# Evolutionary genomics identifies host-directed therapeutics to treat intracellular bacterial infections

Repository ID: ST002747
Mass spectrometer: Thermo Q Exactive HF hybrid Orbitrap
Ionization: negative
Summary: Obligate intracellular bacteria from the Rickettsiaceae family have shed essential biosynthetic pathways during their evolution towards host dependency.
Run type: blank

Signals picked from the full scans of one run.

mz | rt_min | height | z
416.0221 | 5.36 | 1.4e5 | -
355.1877 | 5.36 | 7.6e4 | -
814.3829 | 5.37 | 1.8e5 | -
808.3892 | 5.37 | 1.6e5 | -
473.4003 | 5.37 | 7.1e4 | -
770.3367 | 5.37 | 2.6e5 | 1
794.3464 | 5.37 | 1.3e5 | -
753.3216 | 5.37 | 9.9e4 | -
793.3896 | 5.37 | 7.8e4 | -
223.0280 | 5.37 | 7.8e4 | -
870.2980 | 5.37 | 7.4e4 | -
756.3216 | 5.38 | 1.9e5 | -
667.5524 | 5.38 | 1.3e5 | -
366.9936 | 5.38 | 9.9e4 | -
898.5808 | 5.38 | 9.6e4 | -
746.2929 | 5.38 | 1.1e5 | 1
809.3905 | 5.38 | 7.3e4 | -
969.2269 | 5.39 | 1.9e5 | -
810.4045 | 5.39 | 1.7e5 | -
815.3822 | 5.39 | 7.6e4 | -
801.3429 | 5.40 | 1.0e5 | -
738.5096 | 5.40 | 2.6e5 | 1
970.2253 | 5.40 | 2.0e5 | 1
785.3476 | 5.40 | 1.7e5 | 1
646.3194 | 5.40 | 1.3e5 | -
634.5065 | 5.40 | 1.1e5 | -
276.9918 | 5.40 | 1.0e5 | -
797.3923 | 5.40 | 8.6e4 | -
968.2264 | 5.41 | 2.2e5 | -
740.3263 | 5.41 | 2.1e5 | 1
344.9792 | 5.41 | 7.0e4 | -
337.2366 | 5.41 | 6.8e4 | -
754.3418 | 5.42 | 3.0e5 | 1
829.3743 | 5.42 | 3.0e5 | -
755.3009 | 5.42 | 1.7e5 | -
783.3328 | 5.42 | 1.2e5 | -
826.3999 | 5.42 | 1.0e5 | -
333.2801 | 5.42 | 9.2e4 | -
374.2735 | 5.42 | 7.3e4 | -
387.0265 | 5.42 | 9.6e4 | -
737.3274 | 5.43 | 1.5e5 | -
423.2758 | 5.43 | 1.4e5 | -
638.5089 | 5.43 | 1.4e5 | -
828.5779 | 5.43 | 1.2e5 | -
803.2940 | 5.43 | 1.1e5 | -
730.2976 | 5.43 | 1.1e5 | -
810.5276 | 5.43 | 9.6e4 | -
498.4168 | 5.43 | 7.8e4 | -
692.3049 | 5.44 | 2.7e5 | -
750.2715 | 5.44 | 2.1e5 | -
714.5095 | 5.44 | 2.6e5 | 1
1124.3088 | 5.44 | 1.3e5 | -
323.1865 | 5.44 | 9.4e4 | -
308.2678 | 5.44 | 8.8e4 | -
328.2363 | 5.44 | 8.5e4 | -
352.9781 | 5.44 | 8.2e4 | -
459.3843 | 5.44 | 8.0e4 | -
425.2911 | 5.45 | 1.4e5 | -
310.2834 | 5.45 | 8.8e4 | -
842.5934 | 5.45 | 1.6e5 | -
830.3774 | 5.45 | 1.1e5 | -
586.3273 | 5.46 | 6.8e4 | -
764.5247 | 5.47 | 3.0e5 | 1
693.3084 | 5.47 | 1.1e5 | -
440.3104 | 5.47 | 9.0e4 | -
975.6280 | 5.48 | 3.0e5 | 1
637.5048 | 5.48 | 1.9e5 | -
869.5802 | 5.48 | 1.9e5 | -
882.5822 | 5.48 | 1.8e5 | -
467.4107 | 5.48 | 1.7e5 | -
393.2846 | 5.48 | 1.5e5 | -
706.3205 | 5.49 | 1.2e5 | -
602.4471 | 5.50 | 1.9e5 | -
242.1760 | 5.50 | 1.7e5 | -
636.5211 | 5.50 | 1.6e5 | -
895.5872 | 5.50 | 1.5e5 | -
402.2942 | 5.50 | 1.3e5 | -
567.5118 | 5.50 | 1.3e5 | -
640.5248 | 5.50 | 1.3e5 | -
948.5997 | 5.50 | 1.2e5 | -
788.5807 | 5.50 | 3.1e5 | 1
530.3705 | 5.50 | 2.6e5 | -
738.5875 | 5.50 | 2.3e5 | -
866.5963 | 5.50 | 2.3e5 | -
295.2278 | 5.50 | 1.9e5 | -
652.5251 | 5.50 | 1.7e5 | -
262.0209 | 5.50 | 1.6e5 | -
391.2738 | 5.50 | 1.5e5 | -
521.3701 | 5.50 | 1.5e5 | -
393.3741 | 5.50 | 1.4e5 | -
978.6035 | 5.50 | 1.1e5 | -
325.1657 | 5.50 | 9.8e4 | -
335.2960 | 5.50 | 8.7e4 | -
1567.2109 | 5.51 | 2.7e5 | 1
287.9943 | 5.51 | 2.7e5 | -
244.0646 | 5.51 | 1.9e5 | -
465.3257 | 5.51 | 1.8e5 | -
897.6025 | 5.51 | 1.8e5 | -
529.3866 | 5.51 | 1.4e5 | -
969.6121 | 5.51 | 1.1e5 | -
